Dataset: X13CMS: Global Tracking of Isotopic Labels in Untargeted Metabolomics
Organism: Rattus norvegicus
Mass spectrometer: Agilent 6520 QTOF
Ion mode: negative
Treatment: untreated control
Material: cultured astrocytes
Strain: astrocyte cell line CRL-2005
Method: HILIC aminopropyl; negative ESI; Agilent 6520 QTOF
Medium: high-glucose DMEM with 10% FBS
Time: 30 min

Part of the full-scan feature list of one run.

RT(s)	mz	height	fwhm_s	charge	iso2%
925	1449.975	2.4e3	9	-	-
926	1072.515	6.0e3	115	-	-
926	1019.495	5.9e3	137	1	-
926	1143.502	4.2e3	144	-	-
926	1236.515	3.4e3	106	-	-
926	1440.983	3.4e3	99	-	-
926	1277.545	3.2e3	15	-	-
926	1523.982	2.8e3	19	-	-
926	1237.998	2.7e3	29	-	-
927	1043.532	6.0e3	107	-	-
927	978.494	5.8e3	142	-	-
927	1223.989	5.7e3	138	-	-
927	1305.984	4.6e3	145	-	-
927	1014.012	3.1e3	105	-	-
927	1319.992	2.5e3	40	-	-
927	1447.961	2.4e3	24	-	-
928	1113.010	8.0e3	117	-	-
928	1129.981	5.6e3	149	-	-
928	1265.494	3.3e3	44	1	-
928	1411.999	2.6e3	25	-	-
928	1062.499	2.5e3	23	-	-
928	949.514	7.2e3	119	-	-
928	1376.973	3.8e3	128	-	-
928	1458.970	2.9e3	118	-	-
928	1267.997	2.6e3	8	-	-
929	1358.989	3.6e3	98	-	-
929	1498.965	2.6e3	36	-	-
930	1289.016	5.5e3	122	-	-
930	1476.963	3.4e3	102	-	-
930	1363.966	3.2e3	119	-	-
930	1470.977	2.8e3	33	1	-
930	1464.957	2.7e3	31	-	-
930	1189.959	2.4e3	19	-	-
931	1195.521	4.1e3	48	-	-
931	1114.518	3.5e3	109	-	-
931	768.012	3.0e3	84	-	-
931	1399.992	2.9e3	65	-	-
931	1365.964	2.7e3	15	-	-
931	1289.516	2.7e3	10	-	-
931	1106.949	2.4e3	10	-	-
932	1061.501	5.0e3	144	-	-
932	991.518	4.2e3	129	-	-
932	1284.969	3.7e3	157	-	-
932	815.498	3.7e3	112	2	-
933	1125.532	4.4e3	107	-	-
933	1230.972	4.4e3	164	-	-
933	1154.515	4.2e3	125	-	-
933	1073.519	3.9e3	102	-	-
933	1207.538	3.8e3	49	-	-
933	1377.974	3.1e3	114	-	-
933	1441.981	2.8e3	49	-	-
933	1045.020	2.8e3	27	-	-
934	1348.989	3.4e3	126	-	-
934	1318.998	3.1e3	60	-	-
934	1218.981	3.0e3	55	-	-
935	937.493	6.2e3	138	-	-
935	979.998	3.9e3	149	-	-
935	1457.977	3.0e3	88	-	-
935	703.002	2.6e3	47	-	-
935	1256.982	2.4e3	18	-	-
936	990.515	6.9e3	121	-	-
936	1320.997	2.8e3	18	-	-
936	1292.993	2.7e3	38	-	-
936	1470.981	2.6e3	26	-	-
936	833.991	2.5e3	10	-	-
936	1268.981	2.4e3	20	-	-
937	920.531	6.1e3	109	-	-
937	1184.995	4.7e3	155	-	-
937	1213.483	4.1e3	99	-	-
937	1394.963	3.5e3	138	1	-
937	1253.482	3.0e3	20	-	-
937	1486.966	2.7e3	56	-	-
938	1032.517	4.2e3	129	-	-
938	1074.009	2.8e3	7	-	-
938	752.000	2.8e3	13	-	-
938	1447.964	2.7e3	48	-	-
938	953.975	2.5e3	8	-	-
938	951.020	2.4e3	8	-	-
938	1009.487	2.4e3	11	-	-
938	1340.966	2.4e3	8	-	-
939	961.532	6.5e3	109	-	-
939	963.028	3.9e3	101	-	-
939	1091.486	3.1e3	29	-	-
939	1155.524	3.0e3	45	-	-
939	1266.503	3.0e3	7	-	-
940	1072.016	9.7e3	121	-	-
940	826.510	5.6e3	129	-	-
940	1347.988	4.9e3	132	-	-
940	868.517	4.0e3	148	-	-
940	1353.955	3.0e3	12	-	-
940	843.473	2.9e3	13	-	-
940	1227.000	2.7e3	5	-	-
941	1306.983	4.4e3	140	1	-
941	773.487	3.4e3	106	-	-
941	636.037	2.9e3	25	-	-
941	1421.973	2.7e3	59	-	-
941	1445.970	2.5e3	13	-	-
941	1132.488	2.4e3	15	-	-
942	909.517	4.4e3	137	-	-
942	786.016	4.2e3	60	-	-
